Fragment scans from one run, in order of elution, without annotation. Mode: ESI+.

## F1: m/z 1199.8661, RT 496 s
415.282 | 100; 416.285 | 26; 433.292 | 13; 357.279 | 12; 434.295 | 3; 417.288 | 3; 807.572 | 3; 358.281 | 3

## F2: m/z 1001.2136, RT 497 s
357.278 | 100; 358.281 | 30; 415.281 | 30; 805.528 | 16; 449.256 | 11; 787.517 | 9; 806.531 | 8; 431.244 | 8; 416.286 | 8; 807.537 | 6; 433.290 | 6; 841.551 | 6; 788.520 | 6; 823.542 | 4; 450.262 | 4; 842.551 | 3; 769.505 | 3; 359.285 | 3; 467.263 | 2; 275.201 | 2; 355.264 | 2; 432.251 | 2; 824.539 | 2; 789.527 | 2; 339.269 | 2

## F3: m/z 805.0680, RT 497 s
415.281 | 100; 357.278 | 86; 449.257 | 24; 358.282 | 23; 416.284 | 17; 433.292 | 14; 431.246 | 12; 355.263 | 12; 450.260 | 10; 373.275 | 5; 356.266 | 5; 434.294 | 5; 359.284 | 4; 432.251 | 4; 161.131 | 4; 339.270 | 4; 467.266 | 3; 247.170 | 3; 275.201 | 3; 788.516 | 3; 175.149 | 3; 149.132 | 3; 787.522 | 3; 413.256 | 3; 195.136 | 3; 468.271 | 3; 375.287 | 3; 243.210 | 2; 769.511 | 2; 221.151 | 2; 181.121 | 2; 451.262 | 2; 215.179 | 2

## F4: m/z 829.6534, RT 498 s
401.341 | 100; 402.344 | 26; 357.278 | 19; 383.330 | 14; 419.353 | 10; 365.320 | 7; 243.211 | 5; 215.179 | 5; 358.282 | 5; 257.225 | 4; 403.347 | 4; 189.164 | 4; 161.133 | 4; 201.164 | 3; 384.333 | 3; 229.195 | 3; 420.356 | 3; 175.148 | 3; 299.258 | 3; 203.177 | 3; 135.116 | 2; 149.133 | 2; 269.227 | 2; 437.192 | 2; 163.147 | 2

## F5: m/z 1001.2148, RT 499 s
357.278 | 100; 415.282 | 37; 358.281 | 26; 805.527 | 14; 449.256 | 12; 416.284 | 10; 787.515 | 9; 788.522 | 7; 806.530 | 6; 433.294 | 5; 841.549 | 5; 359.285 | 4; 769.509 | 4; 431.248 | 4; 823.534 | 4; 450.258 | 4; 824.536 | 3; 807.542 | 2; 339.267 | 2

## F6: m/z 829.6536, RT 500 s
401.340 | 100; 383.329 | 39; 357.278 | 37; 402.343 | 30; 358.281 | 12; 384.333 | 12; 419.350 | 10; 189.164 | 7; 385.309 | 7; 365.320 | 7; 215.180 | 7; 367.297 | 7; 243.210 | 7; 163.148 | 6; 403.346 | 5; 437.194 | 5; 161.133 | 4; 201.163 | 4; 257.224 | 4; 229.195 | 4; 147.115 | 4; 175.148 | 4; 203.179 | 4; 299.255 | 3; 149.133 | 3; 109.102 | 3; 319.263 | 3; 255.210 | 3; 438.197 | 3; 420.354 | 3; 258.226 | 2; 366.321 | 2; 409.340 | 2; 177.163 | 2; 438.356 | 2; 217.192 | 2

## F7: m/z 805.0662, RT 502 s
415.281 | 100; 357.278 | 58; 449.258 | 17; 358.281 | 17; 416.284 | 15; 433.292 | 12; 431.245 | 10; 355.261 | 8; 413.265 | 7; 409.340 | 6; 373.270 | 6; 356.265 | 6; 450.263 | 4; 161.131 | 4; 434.296 | 4; 374.275 | 4; 375.289 | 3; 432.251 | 3; 215.178 | 3; 339.270 | 3; 275.198 | 3; 467.265 | 3; 261.181 | 2; 410.345 | 2; 787.511 | 2; 193.119 | 2; 189.164 | 2

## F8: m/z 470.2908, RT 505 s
397.309 | 100; 406.291 | 76; 470.287 | 57; 407.293 | 39; 152.029 | 32; 398.314 | 28; 449.256 | 28; 213.166 | 26; 266.130 | 24; 175.148 | 19; 119.084 | 19; 415.316 | 19; 408.295 | 17; 256.215 | 16; 215.175 | 16; 249.186 | 15; 187.146 | 15; 468.275 | 15; 241.197 | 14; 161.130 | 14; 159.115 | 13; 109.102 | 13; 257.228 | 13; 280.148 | 13; 399.311 | 13; 255.217 | 12; 304.258 | 12; 205.160 | 11; 467.269 | 11; 188.034 | 11; 414.236 | 11; 287.201 | 11; 135.084 | 11; 289.218 | 11; 381.276 | 10; 228.195 | 10

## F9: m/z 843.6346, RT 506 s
397.310 | 100; 415.320 | 54; 398.313 | 30; 416.324 | 16; 357.278 | 11; 383.330 | 6; 365.320 | 5; 399.315 | 5; 395.293 | 5; 413.304 | 3; 379.298 | 3; 213.163 | 3; 454.386 | 2; 417.326 | 2; 358.283 | 2; 255.209 | 2; 287.199 | 2; 241.194 | 2

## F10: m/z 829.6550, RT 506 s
365.320 | 100; 383.331 | 66; 366.324 | 32; 384.334 | 19; 357.278 | 18; 401.341 | 11; 440.276 | 10; 299.258 | 9; 358.282 | 4; 367.325 | 4; 402.344 | 3; 213.164 | 3; 422.267 | 3; 255.209 | 3; 227.178 | 3; 385.336 | 2; 215.179 | 2

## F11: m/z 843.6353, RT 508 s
397.310 | 100; 415.321 | 53; 398.312 | 26; 357.279 | 12; 416.324 | 11; 395.294 | 7; 383.329 | 6; 365.319 | 5; 413.305 | 4; 399.317 | 3; 396.298 | 3; 379.299 | 3; 255.209 | 3; 358.282 | 3; 417.327 | 2; 449.257 | 2

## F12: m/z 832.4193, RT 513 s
382.084 | 100; 397.311 | 46; 383.086 | 20; 398.314 | 19; 415.321 | 14; 416.324 | 6; 384.083 | 6; 365.321 | 4; 395.298 | 3; 379.302 | 2; 159.117 | 2; 413.300 | 2; 131.087 | 2; 287.201 | 2; 383.330 | 2

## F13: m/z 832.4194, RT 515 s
382.084 | 100; 397.310 | 65; 383.084 | 26; 415.321 | 22; 398.315 | 15; 385.344 | 13; 416.322 | 12; 774.546 | 9; 440.278 | 9; 299.254 | 8; 384.083 | 8; 441.275 | 8; 366.325 | 7; 129.099 | 6; 422.272 | 5; 383.333 | 5; 227.176 | 4; 399.312 | 4; 275.192 | 4; 574.378 | 4; 386.341 | 4; 255.210 | 4; 417.321 | 4; 155.070 | 4; 383.144 | 4; 473.327 | 4; 443.314 | 4; 385.081 | 4; 277.222 | 4; 379.297 | 4; 358.281 | 3; 775.546 | 3; 315.242 | 3; 300.262 | 3; 435.273 | 3; 351.336 | 3

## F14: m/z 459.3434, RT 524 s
459.343 | 100; 159.122 | 8; 216.184 | 7; 311.172 | 6; 322.251 | 6; 247.170 | 6; 151.110 | 6; 452.149 | 5; 170.071 | 5; 283.244 | 5; 416.303 | 5; 131.083 | 5; 276.167 | 5; 329.080 | 5; 160.124 | 5; 169.103 | 5; 206.941 | 5; 315.669 | 5; 414.274 | 5; 424.231 | 5; 55.057 | 5; 159.086 | 5; 275.071 | 5; 368.313 | 5; 179.068 | 5; 267.060 | 5; 107.056 | 5; 123.116 | 5; 131.049 | 5; 382.084 | 5; 175.148 | 5; 193.153 | 5; 229.132 | 5; 299.144 | 5; 332.145 | 5; 367.273 | 5

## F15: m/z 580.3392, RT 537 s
179.048 | 100; 162.021 | 49; 233.057 | 24; 308.089 | 20; 149.132 | 20; 309.094 | 18; 137.131 | 15; 121.100 | 15; 116.014 | 14; 215.055 | 14; 130.051 | 13; 107.084 | 12; 195.116 | 12; 95.084 | 11; 170.026 | 10; 142.029 | 10; 144.013 | 10; 246.060 | 10; 165.090 | 10; 383.223 | 9; 135.112 | 9; 131.095 | 9; 540.278 | 9; 140.069 | 9; 163.148 | 9; 147.076 | 8; 532.263 | 8; 255.109 | 8; 240.104 | 8; 205.200 | 7; 404.284 | 7; 476.093 | 7; 97.101 | 7; 201.160 | 7; 397.122 | 7; 162.057 | 7

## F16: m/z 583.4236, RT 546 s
329.200 | 100; 311.190 | 83; 293.177 | 65; 347.210 | 35; 583.423 | 23; 330.203 | 20; 348.214 | 14; 294.183 | 14; 263.166 | 12; 173.126 | 11; 179.047 | 11; 233.151 | 9; 331.200 | 9; 343.227 | 9; 312.188 | 9; 353.354 | 9; 327.157 | 8; 293.210 | 8; 196.059 | 8; 308.221 | 8; 191.092 | 7; 478.201 | 7; 226.073 | 7; 187.069 | 7; 311.236 | 7; 494.377 | 7; 192.184 | 7; 256.215 | 6; 297.120 | 6; 352.211 | 6; 194.030 | 6; 261.302 | 6; 133.083 | 6; 136.115 | 6; 156.106 | 6; 159.004 | 6

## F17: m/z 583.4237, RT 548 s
311.190 | 100; 329.200 | 53; 347.209 | 48; 312.197 | 35; 330.203 | 23; 348.211 | 19; 351.205 | 19; 293.175 | 17; 327.181 | 16; 581.273 | 16; 329.271 | 15; 345.193 | 15; 245.073 | 14; 482.219 | 14; 536.021 | 14; 309.185 | 14; 342.196 | 13; 356.274 | 13; 339.250 | 13; 217.087 | 13; 302.173 | 13; 457.262 | 13; 545.362 | 13; 306.062 | 13; 447.082 | 13; 132.100 | 12; 247.134 | 12; 332.148 | 12; 140.069 | 12; 170.030 | 12; 274.115 | 12; 294.182 | 12; 124.999 | 12; 248.931 | 12; 395.705 | 12; 293.110 | 12

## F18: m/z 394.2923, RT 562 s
394.291 | 100; 329.205 | 15; 119.082 | 14; 323.253 | 14; 135.117 | 13; 335.185 | 12; 279.151 | 12; 180.104 | 11; 171.120 | 11; 362.231 | 11; 225.153 | 11; 95.032 | 11; 348.257 | 11; 111.083 | 11; 219.089 | 11; 149.128 | 10; 95.087 | 10; 137.135 | 10; 348.222 | 10; 351.177 | 10; 107.084 | 10; 281.881 | 10; 158.994 | 10; 251.087 | 10; 275.189 | 10; 301.221 | 10; 205.086 | 9; 270.975 | 9; 283.113 | 9; 109.099 | 9; 224.120 | 9; 184.074 | 9; 227.144 | 9; 253.879 | 9; 255.780 | 9; 295.121 | 9

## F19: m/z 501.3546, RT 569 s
501.354 | 100; 499.373 | 35; 203.090 | 9; 110.058 | 7; 106.052 | 7; 417.118 | 7; 481.372 | 6; 419.175 | 6; 350.347 | 6; 131.106 | 6; 178.085 | 6; 459.246 | 6; 147.114 | 6; 302.284 | 6; 431.246 | 6; 195.067 | 6; 475.228 | 5; 155.084 | 5; 114.054 | 5; 248.043 | 5; 441.305 | 5; 204.083 | 5; 229.087 | 5; 353.182 | 5; 377.313 | 5; 411.184 | 5; 188.065 | 5; 224.134 | 5; 410.241 | 5; 109.105 | 5; 137.134 | 5; 236.022 | 5; 259.058 | 5; 298.027 | 5; 321.280 | 5; 193.125 | 5

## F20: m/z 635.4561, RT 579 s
355.215 | 100; 337.205 | 72; 353.176 | 17; 338.210 | 16; 356.218 | 15; 317.210 | 13; 335.167 | 13; 319.194 | 11; 225.078 | 8; 243.096 | 8; 320.192 | 8; 339.189 | 7; 356.260 | 7; 373.227 | 7; 635.451 | 7; 261.100 | 7; 351.175 | 6; 333.171 | 6; 135.121 | 5; 336.230 | 5; 321.241 | 5; 359.200 | 4; 348.175 | 4; 330.163 | 4; 339.247 | 4; 349.138 | 4; 313.269 | 3; 340.166 | 3; 249.091 | 3; 335.214 | 3; 438.229 | 3; 340.001 | 3; 256.085 | 3; 165.092 | 3; 415.139 | 3; 312.245 | 3

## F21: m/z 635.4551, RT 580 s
337.205 | 100; 355.215 | 98; 338.207 | 33; 353.177 | 23; 335.166 | 23; 333.165 | 22; 335.218 | 21; 317.208 | 19; 356.220 | 18; 319.195 | 16; 243.093 | 14; 342.240 | 13; 321.237 | 12; 225.084 | 12; 318.211 | 12; 341.207 | 12; 330.166 | 11; 344.252 | 11; 517.341 | 10; 165.087 | 10; 339.200 | 9; 313.273 | 9; 358.175 | 9; 254.149 | 9; 349.237 | 9; 352.172 | 9; 357.226 | 8; 160.134 | 8; 635.454 | 8; 340.342 | 8; 633.448 | 8; 140.065 | 7; 127.079 | 7; 160.076 | 7; 341.020 | 7; 564.248 | 7

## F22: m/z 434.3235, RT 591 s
434.323 | 100; 321.241 | 25; 140.068 | 17; 154.083 | 9; 337.252 | 7; 416.312 | 6; 233.072 | 6; 322.247 | 6; 200.152 | 6; 354.197 | 5; 302.247 | 5; 337.199 | 4; 176.088 | 4; 383.302 | 4; 320.216 | 4; 387.215 | 4; 303.301 | 4; 322.202 | 4; 432.301 | 4; 382.244 | 4; 162.016 | 4; 267.209 | 4; 96.862 | 4; 170.089 | 4; 189.067 | 4; 257.229 | 4; 137.114 | 4; 287.134 | 4; 231.089 | 4; 139.036 | 4; 341.261 | 4; 368.335 | 4; 323.018 | 4; 109.103 | 3; 245.132 | 3; 258.150 | 3

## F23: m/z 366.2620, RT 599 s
366.261 | 100; 275.152 | 36; 215.181 | 31; 257.147 | 30; 121.099 | 28; 119.083 | 25; 327.230 | 24; 293.163 | 23; 145.101 | 21; 148.121 | 21; 189.166 | 20; 126.033 | 20; 276.155 | 20; 95.079 | 18; 194.981 | 18; 307.309 | 18; 142.050 | 18; 163.122 | 18; 212.097 | 18; 239.128 | 18; 255.217 | 18; 337.199 | 17; 149.010 | 17; 150.138 | 17; 203.184 | 17; 340.056 | 17; 135.119 | 16; 140.104 | 16; 346.405 | 16; 364.341 | 16; 170.050 | 16; 172.120 | 16; 287.057 | 16; 133.105 | 16; 125.990 | 16; 147.116 | 16

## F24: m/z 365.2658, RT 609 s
365.265 | 100; 363.252 | 37; 294.321 | 24; 183.104 | 19; 275.154 | 18; 98.099 | 18; 123.122 | 16; 205.115 | 16; 141.068 | 14; 142.076 | 14; 215.179 | 14; 260.811 | 14; 160.117 | 14; 213.163 | 14; 360.248 | 14; 254.120 | 14; 151.070 | 14; 322.154 | 14; 341.237 | 13; 133.013 | 13; 120.084 | 13; 271.152 | 13; 227.181 | 13; 239.092 | 13; 297.129 | 13; 159.112 | 12; 172.039 | 12; 182.057 | 12; 300.882 | 12; 183.064 | 12; 347.152 | 12; 146.103 | 12; 167.111 | 12; 181.074 | 12; 229.195 | 12; 317.235 | 12

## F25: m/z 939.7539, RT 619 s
639.489 | 100; 640.491 | 39; 357.232 | 37; 339.221 | 18; 375.242 | 12; 641.493 | 8; 358.234 | 7; 340.224 | 4; 376.244 | 2

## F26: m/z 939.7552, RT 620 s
639.489 | 100; 357.232 | 42; 640.492 | 36; 339.221 | 22; 375.242 | 15; 358.235 | 8; 641.495 | 8; 340.226 | 4; 376.244 | 3

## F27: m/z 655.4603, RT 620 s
355.193 | 100; 337.183 | 80; 356.196 | 22; 338.186 | 20; 655.459 | 8; 353.197 | 8; 335.176 | 7; 373.202 | 6; 339.185 | 5; 357.197 | 5; 336.180 | 4; 271.084 | 4; 354.198 | 3; 299.116 | 3

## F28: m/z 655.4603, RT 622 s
355.194 | 100; 337.183 | 89; 356.196 | 20; 338.186 | 17; 335.170 | 9; 353.194 | 8; 655.458 | 6; 339.187 | 5; 373.202 | 5; 357.198 | 4; 354.197 | 4; 336.181 | 3; 271.087 | 3; 299.116 | 3

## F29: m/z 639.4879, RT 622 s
339.221 | 100; 357.231 | 97; 132.102 | 37; 340.224 | 29; 358.236 | 28; 340.285 | 26; 321.209 | 24; 375.241 | 23; 639.488 | 21; 376.243 | 11; 336.251 | 8; 294.277 | 8; 341.285 | 7; 339.272 | 6; 133.105 | 5; 337.248 | 5; 263.238 | 5; 359.232 | 5; 322.214 | 5; 341.167 | 5; 338.270 | 5; 341.223 | 4; 361.223 | 4; 323.254 | 4; 245.224 | 4; 355.189 | 4; 165.096 | 3; 209.193 | 3; 343.219 | 3; 225.151 | 3; 342.301 | 3; 346.262 | 3; 637.440 | 3; 47.972 | 2; 126.104 | 2; 309.743 | 2

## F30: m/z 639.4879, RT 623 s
339.221 | 100; 357.231 | 88; 375.240 | 33; 321.210 | 32; 358.234 | 28; 639.488 | 23; 340.283 | 21; 132.102 | 20; 340.224 | 19; 339.276 | 9; 376.246 | 8; 338.272 | 8; 336.250 | 7; 322.216 | 5; 294.280 | 5; 245.227 | 4; 121.102 | 4; 191.180 | 4; 323.263 | 4; 341.285 | 4; 375.285 | 3; 133.105 | 3; 322.270 | 3; 377.238 | 3; 165.093 | 3; 337.257 | 3; 359.237 | 3; 357.067 | 3; 263.239 | 3; 362.234 | 2; 339.164 | 2; 342.212 | 2; 221.160 | 2; 309.246 | 2; 323.215 | 2; 358.289 | 2

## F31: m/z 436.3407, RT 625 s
436.341 | 100; 323.256 | 15; 140.068 | 6; 355.196 | 4; 154.084 | 4; 304.261 | 3; 324.260 | 2; 337.180 | 2; 418.334 | 2; 356.193 | 2; 335.171 | 1; 353.179 | 1; 338.185 | 1; 252.077 | 1; 322.277 | 1; 155.084 | 1; 419.330 | 1; 279.101 | 1; 238.068 | 1; 357.196 | 1; 379.180 | 1; 305.264 | 1; 359.173 | 1; 167.114 | 1; 396.208 | 1; 180.017 | 1; 242.064 | 1; 255.074 | 1; 308.237 | 1; 148.114 | 1; 225.046 | 1; 328.345 | 1; 239.191 | 1; 283.087 | 1; 397.299 | 1

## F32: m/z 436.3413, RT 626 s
436.340 | 100; 323.255 | 13; 154.084 | 4; 304.261 | 3; 324.258 | 3; 140.068 | 3; 337.181 | 2; 418.330 | 2; 355.194 | 2; 305.269 | 1; 338.186 | 1; 322.270 | 1; 434.286 | 1; 356.193 | 1; 418.421 | 1; 419.331 | 1

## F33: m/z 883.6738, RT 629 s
470.325 | 100; 436.340 | 88; 471.328 | 27; 437.342 | 24; 472.332 | 4; 438.344 | 4; 166.087 | 2

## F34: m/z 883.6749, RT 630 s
470.324 | 100; 436.339 | 97; 471.327 | 26; 437.344 | 22; 472.329 | 6; 438.344 | 4; 166.084 | 3; 430.332 | 3; 323.254 | 2

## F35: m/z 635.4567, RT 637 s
355.216 | 100; 373.226 | 54; 337.208 | 54; 321.241 | 38; 635.453 | 33; 356.218 | 29; 338.210 | 18; 374.228 | 15; 322.242 | 7; 357.220 | 6; 335.304 | 5; 335.227 | 5; 335.125 | 5; 359.210 | 4; 299.264 | 4; 337.107 | 4; 339.204 | 4; 323.247 | 4; 633.368 | 4; 339.246 | 4; 224.847 | 4; 371.181 | 4; 617.353 | 4; 334.748 | 3; 303.208 | 3; 118.147 | 3; 361.224 | 3; 121.101 | 3; 273.162 | 3; 319.812 | 3; 355.001 | 3; 261.062 | 3; 308.314 | 3; 338.354 | 3; 248.179 | 3; 199.023 | 3

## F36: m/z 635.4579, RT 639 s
355.217 | 100; 337.206 | 48; 373.225 | 44; 321.239 | 28; 635.455 | 20; 356.218 | 20; 374.230 | 14; 338.212 | 12; 335.124 | 7; 337.105 | 7; 357.220 | 7; 367.284 | 5; 632.445 | 5; 335.214 | 5; 275.233 | 5; 374.267 | 5; 339.155 | 5; 281.184 | 4; 173.130 | 4; 355.273 | 4; 139.921 | 4; 111.118 | 3; 180.099 | 3; 175.135 | 3; 183.177 | 3; 272.174 | 3; 158.124 | 3; 368.141 | 3; 625.763 | 3; 338.072 | 3; 337.050 | 3; 303.132 | 3; 123.085 | 3; 328.050 | 3; 323.143 | 3; 133.105 | 3

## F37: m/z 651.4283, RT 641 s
371.189 | 100; 321.240 | 40; 353.176 | 37; 350.266 | 24; 372.189 | 21; 352.283 | 18; 370.190 | 11; 354.179 | 11; 369.194 | 10; 351.180 | 10; 651.435 | 9; 349.285 | 8; 355.180 | 8; 373.192 | 8; 355.216 | 7; 322.247 | 7; 300.293 | 7; 353.287 | 6; 352.178 | 6; 351.265 | 5; 263.245 | 5; 155.008 | 5; 123.117 | 5; 337.210 | 5; 306.281 | 4; 259.065 | 4; 291.086 | 4; 245.224 | 4; 211.042 | 4; 649.466 | 4; 315.729 | 4; 330.933 | 4; 649.430 | 4; 219.143 | 3; 247.119 | 3; 299.253 | 3

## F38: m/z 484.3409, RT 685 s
484.340 | 100; 175.087 | 10; 221.093 | 6; 158.058 | 4; 130.064 | 3; 481.359 | 3; 202.112 | 3; 203.083 | 2; 157.076 | 2; 424.283 | 2; 482.363 | 2; 161.099 | 2; 135.117 | 2; 97.070 | 2; 222.094 | 2; 159.093 | 1; 425.284 | 1; 482.395 | 1; 402.301 | 1; 176.089 | 1; 481.465 | 1; 332.178 | 1; 328.252 | 1; 363.367 | 1; 188.070 | 1; 447.941 | 1; 132.050 | 1; 133.041 | 1; 421.327 | 1; 105.074 | 1; 369.054 | 1; 189.166 | 1; 150.058 | 1; 160.104 | 1; 327.215 | 1; 339.218 | 1

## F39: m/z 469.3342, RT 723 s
188.070 | 100; 159.093 | 50; 146.060 | 17; 469.330 | 15; 205.096 | 10; 132.078 | 10; 189.077 | 8; 213.089 | 7; 130.064 | 7; 140.067 | 7; 144.079 | 5; 206.104 | 5; 169.018 | 5; 170.065 | 4; 451.321 | 4; 141.080 | 4; 142.093 | 4; 187.085 | 4; 171.110 | 4; 135.874 | 4; 160.127 | 4; 467.316 | 4; 151.112 | 3; 160.092 | 3; 326.243 | 3; 286.172 | 3; 353.713 | 3; 166.988 | 3; 339.155 | 3; 151.000 | 3; 225.097 | 3; 235.110 | 3; 458.869 | 3; 109.104 | 3; 187.140 | 3; 198.024 | 3

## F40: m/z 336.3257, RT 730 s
149.022 | 100; 187.147 | 91; 105.066 | 63; 139.043 | 50; 150.975 | 45; 159.012 | 45; 234.014 | 42; 147.086 | 41; 231.207 | 41; 185.997 | 40; 165.087 | 40; 109.106 | 39; 70.038 | 38; 122.068 | 38; 155.007 | 38; 334.759 | 38; 78.015 | 37; 186.124 | 37; 150.027 | 36; 290.879 | 36; 233.188 | 35; 251.191 | 35; 275.184 | 35; 119.063 | 35; 125.033 | 35; 145.101 | 35; 288.099 | 35; 333.317 | 35; 188.123 | 34; 278.182 | 33; 190.162 | 33; 196.118 | 33; 303.308 | 33; 174.988 | 32; 187.118 | 32; 297.210 | 32

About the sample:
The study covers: Homo sapiens, Rattus norvegicus
Acquired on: maXis
Preparation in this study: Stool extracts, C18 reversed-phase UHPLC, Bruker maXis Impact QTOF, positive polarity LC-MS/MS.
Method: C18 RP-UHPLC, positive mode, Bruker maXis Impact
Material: stool
Data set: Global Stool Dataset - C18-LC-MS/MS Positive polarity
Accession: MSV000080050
